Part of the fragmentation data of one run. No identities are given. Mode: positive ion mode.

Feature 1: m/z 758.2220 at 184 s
        mass      rel_int
    690.8230           94
    689.8590          172
    622.7910           59
    621.8610           61
    503.2020          394
    502.8420           73
    502.3071           79
    429.1211          426
    414.9550           79
    354.9940          219
    340.9920          320
    280.9651         1000
    264.9301          170
    248.9840           90

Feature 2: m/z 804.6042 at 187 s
        mass      rel_int
    787.4900          580
    769.8000          145
    683.4930          238
    602.1810          135
    556.7970          131
    493.2141          422
    222.9760          120
    221.1290          329
    176.9611          205
    133.0400         1000
    125.1230          145
    105.0540          202
     96.8930          125
     88.9680          505

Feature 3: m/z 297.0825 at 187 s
        mass      rel_int
    291.1530           55
    283.0590          584
    281.0400         1000
    224.0680           81
    221.2041          182
    177.0950           87
    169.0720          157
    161.0540           64
    149.1980           65
    121.0410           81
     99.0420           76
     95.0181           94
     90.8790           72
     80.9790           52

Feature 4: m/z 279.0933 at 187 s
        mass      rel_int
    251.0520          785
    245.9340           59
    233.2520           84
    232.8660           66
    223.0430          271
    219.1001          217
    205.1220           44
    200.9071          167
    195.1260          354
    167.0620           83
    148.9151         1000
    125.0150           48
     91.1010           95
     80.9501           69

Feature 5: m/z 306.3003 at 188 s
        mass      rel_int
    289.2730          601
    269.1831           35
    171.0980           41
    113.0570           32
    107.1000         1000
     99.1040           59
     89.0700          437
     85.0861          575
     70.9840          779

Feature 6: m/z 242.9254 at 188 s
        mass      rel_int
    225.9480          355
    224.9540          245
    215.0690          227
    207.0790          541
    200.9091          711
    196.1001          330
    177.8161          713
    164.9360          343
    160.0510          751
    157.1600          443
    146.8970          260
    124.8730          233
    109.1300          216
    106.9360         1000

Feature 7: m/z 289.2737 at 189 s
        mass      rel_int
    220.8780          139
    171.0780           64
    109.1290           31
    107.0100          332
     91.0340          207
     89.0501          256
     85.0940          744
     71.0630         1000
     69.0800           33

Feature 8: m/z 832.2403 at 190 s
        mass      rel_int
    814.9581          127
    513.0120          105
    429.0350          203
    415.0551          179
    359.0700          273
    355.0440         1000
    298.9200          404
    281.1060          158
    239.1290          155
    227.0940          138
    225.0710          149
    220.9801          396
    184.1051          347
    133.0471          129

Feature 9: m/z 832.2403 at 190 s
        mass      rel_int
    815.4530          110
    814.3110          118
    750.5820           81
    695.6990           79
    577.0760           76
    508.9950          113
    503.0271           82
    355.0680         1000
    341.0160          105
    340.6580           82
    281.0970          219
    276.1810           76
    266.9420          167
    251.1341          161

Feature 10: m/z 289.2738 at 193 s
        mass      rel_int
    220.9470           65
    171.0411           44
    107.0360          442
     90.9230          149
     89.0460          349
     85.0620          644
     71.0471         1000

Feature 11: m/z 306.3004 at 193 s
        mass      rel_int
    289.2080          635
    222.7511           37
    131.0710           33
    127.1490           59
    113.1130          101
    107.1041         1000
     90.8740           35
     89.0890          667
     85.1200          863
     70.9880          969

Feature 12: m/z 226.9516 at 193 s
        mass      rel_int
    161.9590           38
    158.9120          218
    149.0990           31
    143.8850           83
    125.9611          209
     91.0401         1000
     84.9940          315

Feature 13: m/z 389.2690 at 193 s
        mass      rel_int
    355.2070          336
    354.8900          225
    336.3460          640
    336.0430          211
    319.2330         1000
    300.0770          472
    224.0390          242
    219.2090          280
    155.1671          508
    149.0790          363
    119.0080          269
    100.0660          420
     94.9050          262
     83.0731          370

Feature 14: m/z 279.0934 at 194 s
        mass      rel_int
    254.7420           68
    250.9430          382
    223.1080          657
    219.0220          419
    208.0490           73
    201.1220          112
    194.9141          253
    173.8720           82
    172.9310          227
    170.9100           81
    167.1150          320
    149.0170         1000
     86.9570          135
     85.1070          119

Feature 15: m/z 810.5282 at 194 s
        mass      rel_int
    793.5781           31
    793.0370          139
    792.5161         1000
    777.0730           60
    776.5850          696
    774.6110          158
    764.7840           35
    742.7451           48
    674.8911           43

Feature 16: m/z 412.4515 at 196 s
        mass      rel_int
    395.1750           42
    394.2110           35
    376.8160           54
    376.3560          352
    368.4440           52
    344.8210           44
    245.2171          143
    244.2180         1000
    242.2141           40
    226.2810          112
    212.1981           32

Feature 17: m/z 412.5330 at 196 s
        mass      rel_int
    368.7411           47
    245.2281          109
    244.2831         1000
    242.1261           53
    212.2471           39

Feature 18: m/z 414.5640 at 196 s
        mass      rel_int
    410.4060           39
    360.4150           51
    272.2600           39
    244.2650         1000
    226.2000           66
     71.0050           50

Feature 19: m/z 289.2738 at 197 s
        mass      rel_int
    220.8700           87
    171.0600           88
    113.0290           39
    107.1050          877
     91.0290           91
     89.0731          597
     85.0810          802
     70.9921         1000

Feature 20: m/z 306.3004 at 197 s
        mass      rel_int
    289.2420          306
    260.2010           30
    107.0220         1000
     98.9450           31
     90.9760           87
     89.0710          497
     85.0540          512
     73.0370           40
     71.0000          727

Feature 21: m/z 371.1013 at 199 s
        mass      rel_int
    355.0630         1000
    353.2551           35
    299.0380           60
    285.8320           35
    285.0380          725
    268.8520           64
    268.3330           32
    146.9880          153
    129.0760          209
    111.0171          125
    101.0170           65
     91.0201          250
     72.9840          341
     71.0481           35

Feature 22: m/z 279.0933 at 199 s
        mass      rel_int
    250.9811          436
    233.0280          166
    223.0911         1000
    218.9910          326
    201.1250          124
    194.8411          182
    178.9600          171
    167.1901          213
    164.9711          180
    148.9591          772
    145.1880           60
     87.0081          149
     80.9950           73
     57.0230          134

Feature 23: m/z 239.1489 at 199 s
        mass      rel_int
    211.0900          124
    207.2250           75
    194.0400           62
    180.8611          154
    177.1820           52
    163.0740           94
    139.0481          139
    133.0580          411
     98.0191           85
     93.8590           42
     88.9780         1000

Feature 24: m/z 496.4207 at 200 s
        mass      rel_int
    479.4370          313
    450.1830           66
    375.1360          116
    283.1841         1000
    271.0040           31
    195.2100           39
    177.1280          136
    133.1220          241
    131.0611           32
    105.0750           39
     89.0170          397
     85.1210           66

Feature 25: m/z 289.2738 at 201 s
        mass      rel_int
    220.8360          101
    171.1650           68
    170.8280           31
    107.1001         1000
     90.9800          108
     89.0270          744
     85.1120          552
     71.0161          951

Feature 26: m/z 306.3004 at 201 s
        mass      rel_int
    289.2040          290
    107.0610         1000
     85.1081          443

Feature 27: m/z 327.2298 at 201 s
        mass      rel_int
    310.1040          335
    309.3470          745
    308.9720          145
    299.1600          137
    281.0240          131
    268.0340          103
    258.9770          109
    250.9580         1000
    239.2600          119
    233.0000          155
    215.0781          296
    177.0700          278
    153.1680          103
    133.0110          513

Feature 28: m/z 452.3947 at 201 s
        mass      rel_int
    435.3961          512
    384.2870           97
    317.2950          122
    301.3080          181
    270.7830           98
    239.1160         1000
    227.0910          136
    175.0220           95
    151.0300           97
    133.1130          152
    104.9850          104
     99.1020          121
     89.0460          430
     70.9610          107

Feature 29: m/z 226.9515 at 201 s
        mass      rel_int
    210.1440           60
    209.1060           95
    185.9230           45
    158.9990           78
    144.9130           38
    143.8120           73
    125.9760          166
    102.9480           42
    101.0211           35
     90.9930         1000
     84.8820          178

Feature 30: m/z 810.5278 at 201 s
        mass      rel_int
    792.6011         1000
    776.6530          391
    774.5150          119

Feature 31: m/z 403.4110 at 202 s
        mass      rel_int
    399.4450          253
    392.9830          154
    392.1330          194
    386.3470          298
    366.1840          156
    245.2341          250
    244.1140         1000
    226.1420          520

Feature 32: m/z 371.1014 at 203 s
        mass      rel_int
    355.8330           35
    355.0221         1000
    354.2770          853
    298.9371           55
    285.0400          626
    269.0020           77
    147.0410          131
    128.9910          153
    116.1080           81
    111.0461           82
    101.0610           44
     91.1010          198
     73.0631          356

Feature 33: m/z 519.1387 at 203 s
        mass      rel_int
    503.6030           78
    503.0370          121
    415.3520           90
    415.0121          252
    358.9290           74
    344.9390          217
    299.7381           58
    299.0450         1000
    281.0480          634
    223.0540           71
    221.0461          105
    166.9861          173
    149.0031          168
     90.9971           81

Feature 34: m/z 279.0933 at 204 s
        mass      rel_int
    262.0891           62
    251.0990         1000
    250.7420          133
    232.9140          211
    222.9740          990
    219.8150          115
    219.0840          508
    201.0630           77
    195.1230          230
    179.0500          137
    177.2080           60
    167.0551          293
    164.9600           78
    148.9611          691

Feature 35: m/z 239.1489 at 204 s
        mass      rel_int
    221.2371          112
    209.0850           81
    197.0991           91
    182.0590           49
    179.0960          275
    175.1160           71
    150.9330           71
    137.0400           58
    133.0290          818
     88.9850         1000

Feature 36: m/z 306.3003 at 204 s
        mass      rel_int
    183.2011           39
    171.0730           89
    144.9200           37
    113.1390           44
    107.0721         1000
     89.0820          572
     85.0890          342
     72.9291           62
     71.0100          645

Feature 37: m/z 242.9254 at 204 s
        mass      rel_int
    225.9000          451
    225.1100          879
    215.1090          265
    201.0610          705
    183.0440         1000
    165.0640          379
    156.0240          373
    149.9130          386
    147.1500          330
    121.0811          485
    114.0420          370
    106.9350          671
     91.0480          286
     81.0260          517

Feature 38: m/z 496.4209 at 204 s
        mass      rel_int
    496.4260          708
    479.4580          564
    431.9230           58
    314.7451           59
    293.0201           85
    283.1920         1000
    270.9420          124
    232.7420           58
    226.9670           49
    195.1201          152
    177.1811          104
    133.1650          426
     89.0321          441
     87.0140           48

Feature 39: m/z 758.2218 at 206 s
        mass      rel_int
    749.4730           76
    683.3680           69
    634.5250          204
    633.4191           68
    503.3190          320
    502.9430          444
    429.1810          392
    415.2420          121
    341.1300          137
    324.9750          128
    299.0090          119
    280.9380         1000
    264.9301           92
    248.9471           92

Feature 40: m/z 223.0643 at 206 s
        mass      rel_int
    209.0750          293
    205.2540          343
    195.1790          275
    182.9250          532
    181.1111          299
    176.9251          571
    164.8860          442
    162.8830          492
    138.0860          283
    133.1590          468
    117.0241          403
    109.0350          336
     89.0521          612
     72.9790         1000

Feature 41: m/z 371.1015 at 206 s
        mass      rel_int
    355.0461          796
    354.2910         1000
    284.9731          587
    268.9200           59
    267.0100           39
    129.0330           74
    116.1140          104
    111.0011           49
     97.9100           34
     91.0811          130
     73.0070          346

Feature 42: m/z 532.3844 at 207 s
        mass      rel_int
    515.3690         1000
    499.6740          138
    476.3160          154
    403.0890          266
    396.9750          182
    328.8241          124
    321.3550          262
    276.9951          182
    234.9440          169
    209.0071          217
    177.0120          378
    165.0210          203
    103.0620          236
     89.0910          297

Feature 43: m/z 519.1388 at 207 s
        mass      rel_int
    502.4160          111
    484.2660           60
    478.3120          110
    415.0630          252
    358.9731           77
    345.0920          154
    311.0240           62
    299.0920         1000
    298.2120          102
    281.0890          854
    222.9310           72
    220.9690          138
    166.9720          121
    148.9750          311

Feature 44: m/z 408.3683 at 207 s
        mass      rel_int
    392.0150           59
    391.3380          370
    257.3200          103
    226.8371           60
    197.1601           75
    195.0950         1000
    183.0550           48
    176.8970           86
    151.1530           70
    133.0590          437
    131.1430           49
     90.9480           56
     89.0011          294
     84.9850          126

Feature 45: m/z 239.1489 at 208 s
        mass      rel_int
    207.1750           64
    193.0900           53
    177.8180           56
    177.0361           73
    174.8890          139
    165.8880           65
    163.1340          154
    151.0130           95
    137.8650           63
    132.9420          201
     90.8740           65
     88.9890         1000

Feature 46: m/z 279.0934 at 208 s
        mass      rel_int
    251.0280          605
    232.9300          199
    223.0951          736
    218.9930          898
    205.1600          150
    201.0181          212
    194.9950          410
    173.0640          150
    172.0610           76
    166.9830          203
    165.0970          127
    148.9550         1000
    143.0901           68
     86.9420          247

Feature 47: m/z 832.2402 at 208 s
        mass      rel_int
    786.5540          188
    649.3790          239
    631.8210          141
    560.7910          148
    499.1350           96
    429.0300          114
    355.0340         1000
    345.1600          111
    341.1031          190
    298.9480          194
    285.0821          110
    281.0880          269
    220.9680          179
    133.1141          132

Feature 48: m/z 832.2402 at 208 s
        mass      rel_int
    815.4451          206
    814.5831          170
    797.7660          143
    786.6050          238
    773.4030          389
    764.7880          127
    650.3130          112
    649.3901          169
    647.3351          117
    577.0660          121
    355.0780         1000
    326.9460          152
    281.1610          333
    267.0720          171

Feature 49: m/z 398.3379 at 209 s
        mass      rel_int
    381.7290          118
    381.1610         1000
    364.3410           54
    354.2160          839
    296.3260           36
    229.2080           33
    200.0730           51
    193.0470           65
    137.0120           69
    132.9641           39
    129.1640           78
    116.0120          151
    101.0900           39
     84.9471           84

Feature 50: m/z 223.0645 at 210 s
        mass      rel_int
    178.0550          436
    164.9131          852
    139.1661          886
    125.0590          243
    117.1510          275
     97.0490          313
     95.1240          542
     92.8810          266
     88.8830          641
     72.9970         1000
     69.0000          400

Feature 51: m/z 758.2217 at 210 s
        mass      rel_int
    740.4410          115
    725.9110          107
    723.5320          126
    634.4800          142
    597.4910          172
    503.1340          809
    499.4850          129
    429.3370          175
    429.0180          417
    415.0500          156
    355.0231          191
    341.0560          555
    281.0180         1000
    248.8530          136

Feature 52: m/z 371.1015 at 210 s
        mass      rel_int
    355.1040          472
    354.3320         1000
    353.9570           43
    285.0570          406
    268.9650           43
    267.0251           33
    147.0420           60
    129.0381          154
    116.0070          105
    111.0360           75
    100.9860           32
     98.0261           36
     91.0170           88
     73.0321          219

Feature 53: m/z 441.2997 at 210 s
        mass      rel_int
    333.3571           40
    316.1210           54
    315.2101         1000
    245.2401           92
    231.1731           79
    219.2030          108
    213.1400           32
    199.1040           40
    191.1290           87
    149.1331           75
    125.0101           42
    109.1370           85
     69.0640           56

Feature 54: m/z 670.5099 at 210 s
        mass      rel_int
    654.6050           80
    653.4691          680
    653.0790           86
    616.0470           86
    555.7521          207
    555.3600          537
    541.0850          190
    489.1580          114
    355.6880           76
    351.8310           88
    283.7810           79
    283.2891         1000
    133.0951          148
     89.0060          156

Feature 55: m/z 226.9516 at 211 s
        mass      rel_int
    181.0071           42
    168.9380           34
    158.8600          108
    144.9881           93
    144.1050           60
    126.8850           31
    125.9930          215
    121.0010           67
     90.9940         1000
     84.9530          175

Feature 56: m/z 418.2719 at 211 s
        mass      rel_int
    350.8510          153
    283.1660           78
    282.0090           67
    221.1440           55
    202.8451           39
    170.9910           40
    166.8260           44
    148.9900         1000
    112.1200           36
     90.8680           36
     87.9880           51
     87.0820           38
     85.0970          242
     71.0260          778

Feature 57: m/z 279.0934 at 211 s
        mass      rel_int
    251.0490          578
    232.8750          110
    223.0900         1000
    219.0400          587
    206.9561           66
    201.0410          299
    195.2460          250
    173.1311          176
    167.0350          195
    164.9650           73
    148.8981          767
    109.0790           90
     94.0470           59
     56.9540           68

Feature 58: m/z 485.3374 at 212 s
        mass      rel_int
    418.8620           72
    333.1490           54
    315.7910          201
    315.2120         1000
    205.1500           38
    191.1000           90
    172.8720           52
    171.0070           47
    109.1210           57
     69.0730           32

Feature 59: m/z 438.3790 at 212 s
        mass      rel_int
    421.7110          113
    421.3970          623
    361.1840           44
    338.1160           45
    317.0901           56
    253.1330           42
    239.1450         1000
    169.1120           51
    151.0440           84
    149.1430           42
    133.0500          479
    130.9940           63
     89.0930          364
     84.9410           55

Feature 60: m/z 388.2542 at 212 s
        mass      rel_int
    371.4300          242
    371.0640          389
    282.9480           62
    258.9560          201
    176.9110          146
    147.0030          457
    133.0640          397
    129.0290         1000
    126.0900           63
    111.0730          287
    100.9610          150
    100.1161           81
     88.9900          333
     71.0380           89

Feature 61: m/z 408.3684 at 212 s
        mass      rel_int
    391.2000          422
    315.3090          248
    273.0430           65
    271.3420           69
    257.1630          269
    195.0560         1000
    177.1771           68
    141.1590           70
    132.9510          159
    105.0270          112
     89.1120          337
     84.9530          108
     73.0010           68
     71.0230          101

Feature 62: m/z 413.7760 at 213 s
        mass      rel_int
    408.0420          865
    404.0130         1000
    233.2321          593

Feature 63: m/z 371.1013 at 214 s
        mass      rel_int
    355.0300          329
    354.3540         1000
    285.0370          234
    147.0220          473
    129.0671          395
    116.0820           74
    111.0371          220
    101.0660           87
     98.1070           40
     91.0740          110
     73.0090           91
     70.9700           88

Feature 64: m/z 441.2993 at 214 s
        mass      rel_int
    405.3350           60
    381.4341           75
    315.2210         1000
    304.9830           55
    286.1430           46
    283.1511           51
    247.2780           49
    244.8690           58
    227.1551           79
    219.0010           85
    191.0820          108
    135.0941           48
     89.1210           54
     68.9441           64

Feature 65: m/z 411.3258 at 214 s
        mass      rel_int
    394.2140          830
    381.2920         1000
    372.2430          209
    359.2810          139
    304.3350          251
    252.1621          192
    250.2650          272
    230.1410          179
    202.8410          237
    184.9601          316
    178.9020          189
    145.0660          170
    115.9420          163
     68.9911          192

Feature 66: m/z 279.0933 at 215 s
        mass      rel_int
    261.0990          193
    251.0320          642
    237.1170          145
    223.0250         1000
    221.0100           80
    219.0780          224
    210.8971           57
    201.7890           76
    201.2080           68
    195.0131          405
    192.0720          141
    166.9361          193
    148.9700          967
    108.0410           79

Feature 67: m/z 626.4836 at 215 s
        mass      rel_int
    609.6551          116
    591.4430           65
    582.1930           41
    566.4600           81
    488.5470           55
    486.5930           81
    434.8360           93
    371.2680          120
    370.8900           57
    354.9010           40
    284.0961           50
    283.2220         1000
    279.0901           43
    219.0330           57

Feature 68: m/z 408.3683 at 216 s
        mass      rel_int
    391.4230          409
    363.0050           75
    348.1230           76
    315.2860          129
    300.9800          150
    204.7730           61
    195.0820         1000
    163.0870           56
    151.1170          183
    133.1181          512
    129.1360           58
    105.0980          207
     97.1050           68
     89.0820          767

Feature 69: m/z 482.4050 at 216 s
        mass      rel_int
    465.4690          245
    463.7230           67
    441.3641          159
    315.0320           71
    289.0751          142
    283.1031         1000
    252.2450           63
    195.0211           70
    180.1250           87
    176.9841          206
    155.0430           79
    133.1200          433
    103.1170           80
     70.9231          140

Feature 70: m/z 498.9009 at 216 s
        mass      rel_int
    482.4760          314
    481.3990         1000
    286.3260           88
    285.0660          100
    284.1471          165
    226.9620          475
    177.1221          104
    158.9590          286
    135.0831           91
    133.1171          350
    104.9791          102
     91.0170          103
     90.0720          135
     85.0830           82

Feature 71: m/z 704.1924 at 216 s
        mass      rel_int
    535.5870           56
    429.2270          127
    386.1100           58
    370.9730          318
    357.1820           88
    355.6980           69
    355.0980         1000
    300.9200           92
    298.7831          147
    297.0500          126
    240.2891           56
    223.1060          455
    149.1980           60
    116.9681           89

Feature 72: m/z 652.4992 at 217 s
        mass      rel_int
    635.4830           53
    556.9160           45
    539.0320           63
    485.2101           94
    353.1720           35
    309.9261           62
    309.3030         1000
    265.2020           40
    133.1080           50
     89.0750           55

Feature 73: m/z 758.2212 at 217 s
        mass      rel_int
    740.1790           52
    690.7320           57
    689.7531          122
    634.4971           54
    621.7540           79
    503.5000           82
    503.1060          455
    429.0370          396
    414.9620          151
    355.1660          147
    341.0991          254
    281.0290         1000
    264.8950           75
    221.0691           70

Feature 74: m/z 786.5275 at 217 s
        mass      rel_int
    770.3550          112
    769.5240          218
    768.9971          316
    768.5530         1000
    767.9141           70
    752.4980          807
    751.0281          104
    750.4510          113
    740.5430           68
    718.6990           88
    702.5980           61
    582.9420           89
    566.9020           61
    514.8091           97

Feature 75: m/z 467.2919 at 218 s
        mass      rel_int
    450.4590          482
    355.2580         1000
    352.9520          351
    258.0970          515
    254.9210          340
    225.9260          458
    224.8750          392
    223.0790          569
    171.0050          452
    134.0630          448
    131.0850          751
     87.9780          404

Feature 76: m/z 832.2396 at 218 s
        mass      rel_int
    815.4670          173
    537.2680          171
    536.9111          125
    503.1300          116
    493.5661           90
    492.9290          156
    471.1801          108
    415.0851          113
    405.0940          179
    355.0891         1000
    299.0830          146
    280.9730          258
    267.0290          190
    250.9631          112

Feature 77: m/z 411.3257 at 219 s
        mass      rel_int
    395.1960          138
    394.2530         1000
    384.2331          214
    381.3830          268
    371.3740          238
    345.0341          235
    336.2660          135
    297.1380          271
    284.3240          175
    269.9621          166
    269.2990          144
    217.0951          215
    162.1230          138
    117.0550          215

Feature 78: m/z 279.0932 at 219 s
        mass      rel_int
    261.0150           88
    251.0431          964
    244.2401          139
    233.2641          157
    222.9900         1000
    219.1820           94
    195.0910          512
    178.9960          132
    172.8980           94
    166.9920          233
    148.9770          950
     91.0030           92
     87.0370          226
     56.9651           78

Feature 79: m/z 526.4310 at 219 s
        mass      rel_int
    510.4411         1000
    509.5651          418
    501.5830          655
    483.1990          463
    467.3670          876
    439.3571          439
    409.3990          396
    328.0810          873
    327.1150          936
    301.1021          364
    282.0720          769
    236.0560          373
    151.0941          386
    133.0931          760

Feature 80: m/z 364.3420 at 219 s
        mass      rel_int
    347.3720          265
    346.9580          173
    329.3870          133
    271.2640          450
    219.8980          105
    179.1120          498
    161.0340          134
    151.1170         1000
    129.1400          125
    103.0891          179
     89.0181          304
     85.0770          114
     72.9660          328
     71.0000          184

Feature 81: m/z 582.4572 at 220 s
        mass      rel_int
    565.3771          238
    533.0310           37
    521.3580           59
    493.2891           35
    461.0860           45
    429.1891           40
    283.2460         1000
    242.8040           90
     89.0380           75
     86.8910           55

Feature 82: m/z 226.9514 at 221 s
        mass      rel_int
    209.2030          130
    191.1520           33
    163.0960          121
    159.0900          126
    153.0500           31
    143.9600          129
    125.9520          330
     90.9780         1000
     85.0201          319
     83.0410           47
     68.9950           35

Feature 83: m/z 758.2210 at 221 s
        mass      rel_int
    741.3101          100
    690.7131          131
    689.8041          130
    621.9180          135
    503.4330          217
    503.1280          285
    429.0780          296
    414.9770          135
    355.2740          152
    341.0470          333
    281.2881          134
    280.9741         1000
    248.9661          155
    221.0300           88

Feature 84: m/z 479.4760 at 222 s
        mass      rel_int
    177.1251           54
    133.0540          296
     97.0721           36
     90.0301           32
     89.0400         1000
     85.0960          188
     71.0151          242
     69.0321           35

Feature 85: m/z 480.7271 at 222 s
        mass      rel_int
    134.0500           70
    133.1151          235
     90.0950          228
     89.0431         1000
     87.1050           32
     86.0950           78
     83.0910           45
     72.9830           49
     72.0110           54
     71.0640          214
     69.0500           36

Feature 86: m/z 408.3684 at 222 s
        mass      rel_int
    391.4150         1000
    363.0991          218
    355.4130           73
    331.2500          107
    312.8940           73
    218.7750           89
    195.1490          530
    182.9520           72
    133.0730          382
    104.8830           91
     94.9881           82
     89.0530          178
     85.0231           71
     70.9590          105

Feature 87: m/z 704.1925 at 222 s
        mass      rel_int
    500.5120           64
    445.0480           82
    432.0450           53
    429.6991           64
    429.0210          359
    371.2030          268
    358.9380           73
    355.0960         1000
    299.0590          243
    297.1790           46
    285.0250          143
    280.9820          101
    227.8261           46
    223.0301          333

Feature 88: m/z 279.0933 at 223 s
        mass      rel_int
    251.2480          307
    250.9470          860
    244.1710          112
    233.0380          102
    223.0510          834
    220.7571          163
    219.0891         1000
    205.1800          178
    201.1931          211
    195.0580          291
    173.1970          162
    148.9540          572
     72.9691           82
     58.9830          100

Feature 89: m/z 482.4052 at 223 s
        mass      rel_int
    465.4010          219
    464.1251          153
    441.2980          276
    437.1970          121
    370.8360           64
    359.8390           51
    299.3140           77
    288.7130          127
    283.7860           99
    283.2060         1000
    258.2000           82
    239.2060           63
    195.1710           57
    133.0660          208

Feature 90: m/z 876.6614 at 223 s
        mass      rel_int
    859.7271         1000
    715.5660          164
    595.5220          232
    580.8660          155
    358.1631          284
    319.8921          190
    291.1630          284
    289.2770          209
    267.1530          210
    265.2331          468
    221.2280          177
    177.8860          507
    177.0230          214
    133.0370          609

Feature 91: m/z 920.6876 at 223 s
        mass      rel_int
    904.1680           68
    903.6940         1000
    897.3320          172
    874.8160           52
    859.3531           68
    855.6820           50
    817.8360          102
    816.4980           74
    797.5491           57
    776.8840           53
    697.7770           85
    656.7670           59
    580.7340          123
    573.4450           96

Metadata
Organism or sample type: Komagataella phaffii
Acquired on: Orbitrap ID-X
Study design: Lipidomics of the yeast Komagataella phaffii by reverse-phase LC-MS/MS and MSn on an Orbitrap ID-X. The data set serves lipid annotation using MS3 fragmentation; no experimental groups are compared.
Sample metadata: method: reverse phase, positive mode, MSn (MS3) on Orbitrap ID-X; material: yeast cells
Data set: Komagataella phaffii lipids RP IDX
MassIVE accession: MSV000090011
